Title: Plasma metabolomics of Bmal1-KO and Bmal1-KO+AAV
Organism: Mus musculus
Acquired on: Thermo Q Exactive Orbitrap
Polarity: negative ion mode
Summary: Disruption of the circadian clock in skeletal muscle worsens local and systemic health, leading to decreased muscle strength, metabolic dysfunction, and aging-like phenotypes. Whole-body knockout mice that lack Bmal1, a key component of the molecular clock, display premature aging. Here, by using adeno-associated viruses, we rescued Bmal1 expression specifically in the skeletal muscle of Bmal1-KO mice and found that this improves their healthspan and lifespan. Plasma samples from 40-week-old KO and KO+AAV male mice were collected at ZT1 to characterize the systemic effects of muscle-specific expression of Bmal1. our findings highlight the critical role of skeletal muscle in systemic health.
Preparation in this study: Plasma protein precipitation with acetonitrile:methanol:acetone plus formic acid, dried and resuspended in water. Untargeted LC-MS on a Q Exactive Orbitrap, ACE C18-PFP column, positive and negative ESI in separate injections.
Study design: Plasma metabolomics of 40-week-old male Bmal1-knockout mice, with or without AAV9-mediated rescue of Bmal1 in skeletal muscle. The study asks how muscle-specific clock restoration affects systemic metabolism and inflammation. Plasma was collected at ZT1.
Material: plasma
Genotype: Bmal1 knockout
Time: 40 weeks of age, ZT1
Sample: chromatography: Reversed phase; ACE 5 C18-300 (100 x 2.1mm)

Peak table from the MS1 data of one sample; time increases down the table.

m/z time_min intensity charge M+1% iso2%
225.061 5.83 3.8e5 1 7 6
94.925 5.83 2.6e5 - - -
217.029 5.83 2.4e5 - - -
104.954 5.83 2.4e5 - - -
138.056 5.85 1.3e5 1 8 -
185.043 5.93 6.9e5 1 6 1
286.093 5.93 2.2e5 1 14 -
145.050 5.93 1.6e5 1 7 -
232.028 5.94 1.2e5 1 8 -
218.997 5.96 3.2e5 - - -
248.960 5.97 1.6e5 - - -
197.049 5.98 1.1e5 1 11 -
188.093 6.00 4.5e5 1 9 -
199.025 6.00 2.1e5 1 8 -
88.004 6.01 1.2e5 - - -
253.083 6.02 4.4e5 1 12 1
267.096 6.02 2.0e5 1 12 2
267.073 6.02 4.9e5 1 10 -
268.049 6.03 1.6e5 1 10 5
204.981 6.05 6.6e5 - - -
248.005 6.07 1.8e5 1 10 8
129.019 6.07 1.6e5 - - -
197.056 6.08 5.5e5 1 9 2
392.059 6.08 3.5e5 1 16 3
102.956 6.09 7.4e5 - - -
92.928 6.09 5.5e5 - - -
217.029 6.09 5.4e5 - - -
225.061 6.09 4.8e5 1 9 2
291.083 6.09 3.6e5 1 12 -
94.925 6.09 3.5e5 - - -
180.973 6.09 3.0e5 - - -
215.067 6.09 2.3e5 - - -
343.994 6.09 1.8e5 - - -
269.088 6.09 1.5e5 1 9 -
119.035 6.09 1.4e5 - - -
128.959 6.09 1.3e5 - - -
313.065 6.09 1.1e5 - - -
201.051 6.13 1.5e5 1 8 -
173.082 6.13 1.4e5 1 9 -
358.077 6.14 1.6e5 1 18 -
257.079 6.14 2.6e5 1 11 3
208.064 6.14 1.3e5 - - -
215.103 6.14 1.3e5 1 11 -
303.083 6.14 1.4e5 1 14 -
375.140 6.15 2.1e5 1 20 5
351.119 6.15 1.6e5 1 20 -
218.996 6.16 2.4e5 1 7 4
253.030 6.16 4.1e5 1 9 2
175.014 6.16 3.2e5 - - -
202.033 6.16 2.0e5 1 8 -
71.049 6.16 1.5e5 - - -
247.013 6.16 1.4e5 - - -
177.011 6.16 1.1e5 - - -
229.069 6.17 4.3e5 - - -
87.045 6.17 4.5e5 1 5 -
297.119 6.18 1.3e5 1 13 -
328.045 6.20 6.8e5 1 11 2
128.035 6.20 6.0e5 1 5 -
244.026 6.20 2.7e5 1 8 5
188.093 6.21 2.1e5 1 9 -
326.051 6.21 4.6e5 1 13 -
199.022 6.23 1.6e5 1 6 -
371.070 6.26 1.1e5 - - -
303.083 6.26 1.8e5 1 9 16
257.078 6.27 4.7e5 1 11 -
422.156 6.27 2.3e5 1 23 -
201.033 6.27 3.1e5 1 7 -
299.068 6.27 2.0e5 - - -
181.036 6.27 1.4e5 - - -
218.013 6.27 1.3e5 1 15 -
254.114 6.27 1.3e5 - - -
162.023 6.27 2.3e5 - - -
215.103 6.27 1.8e5 1 10 -
96.969 6.28 1.4e5 - - -
238.079 6.28 7.3e5 - - -
357.152 6.28 2.0e5 - - -
88.004 6.28 1.7e5 - - -
300.046 6.28 8.7e5 1 12 -
419.120 6.28 4.4e5 - - -
117.019 6.28 4.3e5 1 3 -
445.119 6.28 3.1e5 1 25 -
689.286 6.28 2.8e5 1 38 11
169.088 6.28 2.8e5 - - -
368.033 6.28 1.9e5 - - -
162.056 6.28 1.3e5 - - -
570.212 6.28 1.2e5 1 33 -
564.192 6.29 5.6e5 1 36 -
294.029 6.29 5.0e5 1 14 -
180.066 6.29 4.2e5 1 13 -
262.002 6.29 4.1e5 1 13 -
214.072 6.29 2.4e5 1 13 -
413.102 6.29 2.2e5 1 26 -
127.040 6.29 2.1e5 - - -
345.130 6.29 1.7e5 1 24 -
429.074 6.29 1.4e5 1 26 -
487.107 6.29 1.4e5 - - -
397.125 6.29 1.3e5 1 36 -
464.203 6.29 1.2e5 1 24 -
247.075 6.29 5.4e5 1 10 5
712.219 6.29 2.9e5 1 48 12
196.061 6.29 2.1e5 - - -
249.049 6.29 1.9e5 1 10 -
84.009 6.29 1.8e5 - - -
164.289 6.29 1.7e5 - - -
72.992 6.29 1.5e5 - - -
210.077 6.29 1.5e5 - - -
248.033 6.30 3.1e5 - - -
163.851 6.30 1.9e5 - - -
278.051 6.30 1.5e5 - - -
329.150 6.30 1.4e5 1 24 -
222.030 6.30 4.2e5 - - -
215.033 6.30 1.7e5 - - -
260.059 6.30 1.6e5 - - -
344.134 6.31 6.0e5 - - -
100.004 6.31 2.8e5 - - -
159.066 6.31 1.2e5 - - -
220.976 6.31 1.1e5 - - -
236.092 6.31 1.6e5 1 14 -
234.064 6.31 1.4e5 - - -
310.002 6.31 1.3e5 - - -
220.065 6.31 2.1e5 1 12 -
224.027 6.31 1.3e5 1 15 -
188.002 6.31 1.2e5 - - -
232.118 6.32 8.3e5 1 12 -
333.106 6.32 1.3e5 1 26 -
187.061 6.33 2.0e5 1 9 -
142.087 6.33 1.9e5 1 10 -
173.045 6.33 1.1e5 - - -
434.156 6.34 7.0e5 1 24 4
269.077 6.34 4.5e5 1 10 -
137.035 6.34 4.4e5 1 8 -
305.054 6.34 3.9e5 1 10 29
169.098 6.34 1.7e5 - - -
383.070 6.34 2.8e5 1 16 -
359.109 6.35 2.7e5 1 15 -
466.171 6.35 2.1e5 1 24 5
276.085 6.35 1.2e5 - - -
344.040 6.36 1.8e5 1 16 -
236.056 6.37 1.8e5 1 15 -
337.069 6.37 4.2e5 1 14 31
391.124 6.37 2.8e5 1 19 5
301.093 6.37 1.8e5 1 17 -
161.082 6.37 1.4e5 1 8 -
257.077 6.37 1.1e5 1 10 -
186.077 6.38 2.5e5 1 9 -
415.085 6.38 1.5e5 1 18 -
229.046 6.39 3.3e5 1 9 3
141.019 6.39 2.0e5 1 6 -
362.085 6.40 3.1e5 1 18 -
408.091 6.40 2.0e5 1 18 -
326.124 6.41 6.1e5 1 17 3
236.092 6.41 1.8e5 1 13 -
394.111 6.41 1.2e5 1 36 -
210.077 6.41 2.8e5 1 10 -
198.936 6.42 1.1e5 - - -
215.033 6.44 3.5e5 1 8 32
220.065 6.46 7.9e5 1 10 4
288.052 6.46 1.2e5 1 9 -
285.061 6.47 4.7e5 1 13 3
257.078 6.47 4.9e5 1 11 2
303.083 6.47 1.4e5 1 11 -
171.066 6.47 1.3e5 - - -
293.054 6.47 1.1e5 - - -
159.066 6.48 1.7e5 1 7 -
383.059 6.49 1.5e5 1 15 -
215.033 6.49 4.7e5 1 8 35
225.061 6.49 2.7e5 - - -
301.056 6.49 2.0e5 1 14 -
269.088 6.49 1.3e5 - - -
156.067 6.50 1.4e5 1 9 -
175.061 6.50 1.3e5 1 10 -
267.073 6.51 3.3e5 1 12 -
188.093 6.51 1.6e5 1 9 -
292.086 6.52 1.2e5 1 14 -
157.012 6.52 4.9e5 1 5 -
224.999 6.52 1.2e5 1 8 -
275.065 6.53 5.8e5 1 12 -
201.038 6.53 1.6e5 - - -
254.114 6.55 1.1e5 1 11 -
239.078 6.57 4.7e5 1 10 -
172.040 6.57 3.8e5 1 19 -
229.119 6.57 3.6e5 1 11 -
226.070 6.57 1.7e5 1 8 -
275.054 6.57 1.6e5 1 10 41
159.066 6.58 8.9e5 1 7 -
187.061 6.58 1.7e5 1 11 -
227.054 6.58 1.2e5 - - -
351.055 6.60 1.8e5 1 11 -
311.123 6.61 1.5e5 - - -
205.071 6.61 1.8e5 1 9 -
150.983 6.61 1.1e5 - - -
169.062 6.62 3.3e5 1 8 -
213.051 6.63 4.0e5 1 10 -
301.092 6.63 1.1e5 1 16 -
303.083 6.63 7.9e5 1 13 2
264.000 6.64 2.9e5 1 10 9
293.054 6.64 2.5e5 1 12 29
371.070 6.64 2.2e5 1 14 -
125.035 6.64 2.1e5 1 5 -
347.110 6.64 1.6e5 1 16 -
